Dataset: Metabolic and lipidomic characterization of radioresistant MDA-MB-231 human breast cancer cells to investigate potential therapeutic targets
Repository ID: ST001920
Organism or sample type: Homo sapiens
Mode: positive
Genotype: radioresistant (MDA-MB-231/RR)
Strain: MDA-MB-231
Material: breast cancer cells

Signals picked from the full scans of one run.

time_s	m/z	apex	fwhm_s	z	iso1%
69	594.2	2.6e4	1	-	-
69	504.5	2.3e4	3	-	-
69	796.6	2.2e4	7	-	-
69	833.6	2.1e4	4	-	-
69	1044.7	1.7e4	1	-	-
69	1168.7	1.7e4	3	-	-
69	747.6	1.6e4	1	-	-
69	1039.3	2.0e4	5	-	-
69	776.1	1.8e4	1	-	-
69	783.1	1.7e4	2	-	-
69	576.3	2.1e4	2	-	-
69	812.3	2.0e4	9	1	74
69	827.5	2.0e4	1	-	-
69	1029.1	1.9e4	1	-	-
69	522.8	1.7e4	9	-	-
69	684.9	1.7e4	1	-	-
69	733.5	3.3e4	7	-	-
69	706.5	2.7e4	5	-	-
69	608.0	2.1e4	5	-	-
69	822.4	1.8e4	2	-	-
70	608.7	2.9e4	14	-	-
70	718.4	2.7e4	4	-	-
70	985.2	2.4e4	2	-	-
70	831.5	2.1e4	2	-	-
70	577.5	2.1e4	3	-	-
70	770.5	1.8e4	5	-	-
70	623.5	1.6e4	4	-	-
70	563.1	3.2e4	5	-	-
70	783.6	2.7e4	15	-	-
70	684.0	2.5e4	4	-	-
70	607.3	2.2e4	14	-	-
70	1040.2	1.9e4	3	-	-
70	896.2	2.2e4	8	-	-
70	750.3	2.0e4	3	-	-
70	843.4	1.9e4	2	1	56
70	876.5	1.9e4	2	-	-
70	612.3	1.8e4	2	-	-
70	773.7	1.7e4	2	-	-
70	751.5	1.7e4	3	-	-
70	607.3	1.7e4	2	-	-
70	703.5	3.0e4	5	-	-
70	774.1	2.2e4	1	-	-
70	792.5	2.2e4	3	-	-
70	789.8	2.2e4	1	-	-
70	811.5	2.1e4	5	-	-
70	640.7	2.0e4	3	-	-
70	776.1	1.9e4	4	-	-
70	766.3	1.7e4	5	-	-
70	1009.7	3.3e4	4	-	-
70	822.9	1.9e4	3	-	-
70	1056.4	1.7e4	4	-	-
70	593.9	2.5e4	2	-	-
70	832.9	2.4e4	5	-	-
70	836.7	2.3e4	5	-	-
70	719.4	2.1e4	4	-	-
70	809.0	2.0e4	2	-	-
70	918.5	1.7e4	1	-	-
70	596.0	2.2e4	7	-	-
70	895.4	2.1e4	4	-	-
70	763.5	1.8e4	10	-	-
70	986.8	1.7e4	3	-	-
70	817.9	2.7e4	10	-	-
70	578.1	2.7e4	2	-	-
70	508.6	2.5e4	4	-	-
70	1033.6	2.2e4	1	-	-
70	806.8	2.1e4	3	-	-
70	1057.3	2.0e4	0	-	-
70	1168.2	1.9e4	8	1	92
70	734.9	1.8e4	1	-	-
70	797.4	1.8e4	1	-	-
70	1169.2	1.7e4	5	1	77
70	640.3	1.7e4	8	-	-
71	816.8	3.2e4	10	-	-
71	785.2	3.1e4	8	-	-
71	768.5	3.1e4	3	-	-
71	1036.1	2.6e4	8	-	-
71	627.1	2.4e4	7	-	-
71	834.2	2.4e4	8	-	-
71	794.4	1.9e4	10	-	-
71	812.7	1.9e4	2	-	-
71	792.9	1.8e4	5	-	-
71	824.7	1.6e4	1	-	-
71	815.2	2.8e4	6	-	-
71	1035.3	2.4e4	24	-	-
71	721.3	2.4e4	7	-	-
71	624.9	2.3e4	5	-	-
71	808.3	2.2e4	2	-	-
71	639.3	2.0e4	9	-	-
71	1072.4	2.0e4	4	1	76
71	576.0	1.9e4	10	-	-
71	685.0	1.7e4	2	-	-
71	608.4	3.0e4	7	-	-
71	943.7	1.9e4	4	-	-
71	522.3	1.8e4	3	-	-
71	622.6	1.8e4	5	-	-
71	504.7	1.7e4	1	-	-
71	734.5	3.1e4	4	-	-
71	614.9	2.5e4	3	-	-
71	835.0	2.0e4	11	-	-
71	596.4	1.7e4	2	-	-
71	1061.3	1.7e4	1	-	-
71	532.1	3.3e4	6	-	-
71	814.7	2.8e4	6	1	79
71	810.6	2.8e4	6	-	-
71	825.4	2.3e4	6	-	-
71	783.0	2.3e4	3	-	-
71	830.0	2.3e4	1	1	66
71	812.4	2.2e4	7	-	-
71	822.1	2.1e4	3	-	-
71	896.6	1.8e4	1	-	-
71	809.7	1.7e4	4	-	-
71	780.4	1.7e4	6	-	-
71	824.1	2.6e4	3	1	78
71	832.8	2.5e4	12	-	-
71	1035.4	2.3e4	4	-	-
71	1036.8	2.2e4	2	-	-
71	612.9	2.0e4	5	-	-
71	523.5	2.0e4	1	-	-
71	795.2	1.9e4	6	-	-
71	824.1	1.8e4	8	-	-
71	1074.1	1.8e4	1	-	-
71	676.5	1.7e4	1	-	-
71	734.5	3.0e4	4	-	-
71	774.5	2.4e4	4	-	-
71	595.7	2.2e4	11	1	53
71	796.0	2.0e4	7	-	-
71	670.5	2.0e4	2	-	-
71	593.8	1.9e4	3	-	-
71	986.1	1.7e4	3	-	-
71	720.0	2.6e4	1	-	-
71	744.4	2.2e4	4	1	65
71	1034.7	2.1e4	5	-	-
71	791.2	1.6e4	5	-	-
71	523.1	1.6e4	2	-	-
72	790.9	2.5e4	6	-	-
72	769.3	1.9e4	6	-	-
72	533.3	1.7e4	3	-	-
72	615.0	2.1e4	4	-	-
72	735.6	1.9e4	3	-	-
72	565.1	1.8e4	3	1	55
72	747.8	1.6e4	3	-	-
72	748.3	2.2e4	8	-	-
72	684.1	2.0e4	4	-	-
72	798.0	2.0e4	8	-	-
72	612.4	1.9e4	3	-	-
72	591.3	1.8e4	2	-	-
72	614.9	2.4e4	13	-	-
72	805.8	2.2e4	2	-	-
72	504.5	2.0e4	4	-	-
72	776.9	1.8e4	1	-	-
72	1015.5	1.7e4	2	-	-
72	642.5	1.7e4	2	-	-
72	835.5	1.8e4	7	-	-
72	764.4	1.6e4	3	-	-
72	820.8	2.5e4	4	-	-
72	815.0	2.5e4	2	-	-
72	686.1	2.1e4	6	-	-
72	1035.5	2.7e4	5	-	-
72	703.5	2.1e4	6	-	-
72	1034.6	2.0e4	8	-	-
72	623.6	1.8e4	4	-	-
72	610.0	2.6e4	4	-	-
72	622.9	2.1e4	2	-	-
72	825.8	2.0e4	11	1	78
72	1102.3	2.0e4	2	-	-
72	822.7	2.0e4	4	-	-
72	640.9	2.0e4	6	-	-
72	702.5	2.0e4	1	-	-
72	593.2	1.9e4	1	-	-
72	564.1	1.9e4	7	-	-
72	1054.6	1.8e4	6	1	75
72	987.1	1.8e4	2	-	-
73	762.7	2.6e4	3	1	59
73	609.5	2.4e4	3	-	-
73	706.6	2.3e4	2	-	-
73	809.7	1.6e4	2	-	-
73	798.7	2.5e4	7	-	-
73	748.6	2.2e4	3	-	-
73	1041.9	1.7e4	5	-	-
73	791.4	1.7e4	3	-	-
73	610.2	2.8e4	12	-	-
73	985.1	2.6e4	5	-	-
73	1057.8	2.2e4	1	-	-
73	624.9	2.0e4	7	-	-
73	1037.0	1.9e4	5	1	87
73	894.3	1.8e4	2	-	-
73	835.9	1.7e4	6	-	-
73	747.6	2.3e4	6	-	-
73	816.0	2.3e4	2	-	-
73	798.4	2.2e4	7	-	-
73	721.4	2.2e4	5	1	61
73	796.1	2.1e4	5	-	-
73	798.0	1.8e4	1	-	-
73	904.2	1.7e4	1	1	69
73	831.3	1.6e4	1	-	-
73	805.2	2.9e4	3	-	-
73	796.5	2.7e4	4	-	-
73	746.1	2.4e4	1	-	-
73	1041.5	2.4e4	2	-	-
73	597.0	2.0e4	1	-	-
73	579.6	2.0e4	2	-	-
73	735.5	1.9e4	4	-	-
73	730.5	1.7e4	3	-	-
73	1036.5	3.1e4	11	-	-
73	816.3	2.4e4	5	-	-
73	814.0	2.1e4	7	-	-
73	735.0	2.0e4	1	-	-
73	811.8	1.8e4	5	-	-
73	770.4	1.8e4	4	-	-
73	592.6	2.9e4	11	-	-
73	768.4	2.9e4	6	-	-
73	895.5	2.4e4	6	-	-
73	612.0	2.2e4	5	-	-
73	624.8	2.1e4	9	-	-
73	578.6	3.0e4	8	-	-
73	759.9	2.9e4	2	-	-
73	1035.8	2.4e4	2	-	-
73	613.2	2.2e4	2	-	-
73	704.8	2.1e4	7	-	-
73	591.2	1.8e4	3	-	-
73	614.1	1.8e4	7	-	-
73	902.6	1.6e4	2	-	-
74	810.6	2.5e4	4	-	-
74	799.0	2.4e4	9	-	-
74	793.5	2.3e4	4	-	-
74	833.4	2.2e4	4	-	-
74	806.4	2.1e4	4	-	-
74	799.3	3.3e4	2	-	-
74	612.5	2.0e4	5	-	-
74	754.4	1.7e4	5	-	-
74	812.7	2.9e4	1	-	-
74	576.3	2.6e4	7	-	-
74	679.8	2.2e4	5	-	-
74	1033.5	2.0e4	9	-	-
74	504.5	2.0e4	5	-	-
74	807.6	1.9e4	4	-	-
74	733.5	3.2e4	5	-	-
74	817.7	2.0e4	4	-	-
74	687.3	1.9e4	5	-	-
74	691.3	1.8e4	2	-	-
74	607.2	1.8e4	2	-	-
74	745.5	1.8e4	3	-	-
74	730.5	2.4e4	8	-	-
74	522.7	1.8e4	3	-	-
74	763.6	1.8e4	7	-	-
74	1155.4	1.7e4	2	1	82
74	1055.3	1.7e4	1	-	-
74	608.8	3.2e4	11	-	-
74	808.6	2.5e4	5	-	-
74	833.7	2.5e4	3	-	-
74	584.9	2.2e4	4	-	-
74	986.3	2.1e4	7	-	-
74	533.1	2.1e4	5	-	-
74	794.5	2.0e4	5	-	-
74	777.2	1.8e4	2	-	-
74	907.7	1.7e4	2	-	-
74	686.5	1.7e4	4	-	-
74	756.6	1.7e4	6	-	-
74	532.4	2.6e4	1	-	-
74	612.9	2.4e4	5	-	-
74	808.8	2.3e4	3	-	-
74	718.3	2.3e4	1	-	-
74	773.0	2.1e4	8	-	-
74	826.0	2.0e4	16	-	-
74	1169.3	1.8e4	1	1	77
74	850.3	1.8e4	6	-	-
74	781.3	1.6e4	2	-	-
74	797.6	2.5e4	13	-	-
74	762.2	2.5e4	1	-	-
74	625.5	2.1e4	6	-	-
74	670.9	1.7e4	2	-	-
74	1034.3	1.7e4	4	-	-
74	1038.7	1.7e4	4	-	-
75	576.4	3.0e4	8	-	-
75	1014.0	2.9e4	4	1	74
75	759.5	2.6e4	12	-	-
75	834.1	2.6e4	9	-	-
75	758.0	2.4e4	4	-	-
75	1020.8	2.2e4	1	-	-
75	813.9	2.1e4	1	-	-
75	840.5	2.0e4	4	-	-
75	614.9	2.5e4	1	1	46
75	521.9	2.2e4	5	-	-
75	1044.6	2.1e4	2	-	-
75	776.6	2.1e4	10	-	-
75	834.3	1.8e4	4	-	-
75	895.2	1.7e4	2	-	-
75	1032.4	1.7e4	1	-	-
75	782.6	3.0e4	6	-	-
75	792.5	2.5e4	1	-	-
75	1194.0	2.2e4	2	-	-
75	595.9	2.1e4	3	-	-
75	809.3	2.0e4	2	-	-
75	1023.2	1.9e4	1	-	-
75	769.4	1.8e4	8	-	-
75	1056.4	1.6e4	3	1	82
75	759.7	3.3e4	4	-	-
75	798.9	2.6e4	16	-	-
75	1036.4	2.4e4	4	1	65
75	522.4	2.0e4	6	-	-
75	750.3	1.9e4	4	-	-
75	719.5	1.7e4	9	-	-
75	1019.7	1.7e4	2	-	-
75	640.0	1.7e4	7	-	-
75	768.5	2.8e4	3	1	51
75	985.8	2.0e4	5	-	-
75	813.1	2.0e4	6	-	-
75	747.6	2.0e4	1	-	-
75	808.1	1.7e4	3	-	-
75	480.6	1.7e4	3	-	-
75	814.7	2.6e4	4	-	-
75	774.7	2.4e4	11	-	-
75	749.5	1.8e4	4	-	-
75	1014.5	3.3e4	7	-	-
75	810.7	2.6e4	2	-	-
75	721.4	2.1e4	4	-	-
75	773.2	1.7e4	2	-	-
75	744.2	1.7e4	3	1	61
75	1155.5	1.7e4	1	-	-
75	830.5	1.7e4	3	-	-
75	1037.1	2.0e4	5	-	-
75	614.0	2.0e4	4	-	-
75	625.7	1.9e4	11	-	-
75	685.1	1.8e4	4	-	-
75	831.7	1.8e4	1	-	-
76	532.2	3.2e4	7	-	-
76	594.3	3.0e4	6	-	-
76	784.2	2.1e4	1	-	-
76	752.4	1.9e4	10	-	-
76	780.4	1.8e4	4	-	-
76	564.2	2.5e4	4	1	47
76	896.6	2.3e4	2	-	-
76	825.8	2.1e4	6	-	-
76	593.5	2.1e4	3	-	-
76	685.2	2.0e4	5	1	54
76	828.3	1.8e4	5	-	-
76	904.4	1.7e4	4	-	-
76	893.8	1.7e4	1	1	89
76	641.2	2.0e4	7	-	-
76	777.1	1.9e4	3	-	-
76	1168.4	1.9e4	5	-	-
76	591.3	1.7e4	1	-	-
76	830.7	1.7e4	10	-	-
76	611.1	2.9e4	0	-	-
76	816.8	2.9e4	15	-	-
76	623.2	2.3e4	8	-	-
76	824.7	2.2e4	2	-	-
76	1128.3	1.9e4	2	1	59
76	536.9	1.7e4	3	-	-
76	585.4	2.4e4	3	-	-
76	831.7	2.1e4	1	-	-
76	895.3	1.9e4	5	-	-
76	813.6	1.8e4	4	-	-
76	814.8	2.6e4	10	-	-
76	824.3	2.1e4	3	-	-
76	795.6	2.0e4	16	-	-
76	624.8	2.0e4	5	-	-
76	773.9	2.5e4	2	-	-
76	576.3	2.4e4	7	-	-
76	732.0	2.0e4	3	-	-
76	775.8	1.8e4	4	-	-
76	707.6	1.7e4	17	-	-
76	703.5	2.7e4	6	-	-
76	792.4	2.1e4	1	-	-
77	790.3	2.7e4	4	-	-
77	805.3	2.6e4	2	-	-
77	796.4	2.4e4	19	-	-
77	790.3	2.4e4	11	-	-
77	591.9	2.4e4	1	-	-
77	809.4	2.1e4	9	-	-
77	641.2	2.0e4	9	-	-
77	766.3	2.0e4	7	-	-
77	769.4	1.8e4	2	-	-
77	828.6	1.7e4	2	1	68
77	766.4	1.6e4	4	-	-
77	677.1	1.6e4	8	-	-
77	985.4	2.5e4	7	-	-
77	1036.5	2.4e4	4	1	86
77	822.4	2.1e4	7	-	-
77	590.6	1.8e4	8	-	-
77	608.1	2.3e4	2	-	-
77	833.5	2.0e4	1	-	-
77	1041.2	1.9e4	14	-	-
77	537.2	1.9e4	5	-	-
77	580.3	1.7e4	1	-	-
77	808.4	2.8e4	3	-	-
77	704.5	2.3e4	7	-	-
77	593.7	2.2e4	12	-	-
77	809.9	2.1e4	2	-	-
77	1169.4	1.7e4	6	-	-
77	563.2	3.1e4	11	-	-
77	895.3	2.6e4	4	1	71
77	564.4	2.4e4	1	1	59
77	1032.9	2.0e4	5	-	-
77	821.4	2.0e4	1	-	-
77	1072.9	1.8e4	1	-	-
77	1043.4	1.7e4	2	1	67
77	622.6	1.7e4	3	-	-
77	585.1	2.9e4	8	-	-
77	719.7	2.3e4	2	-	-
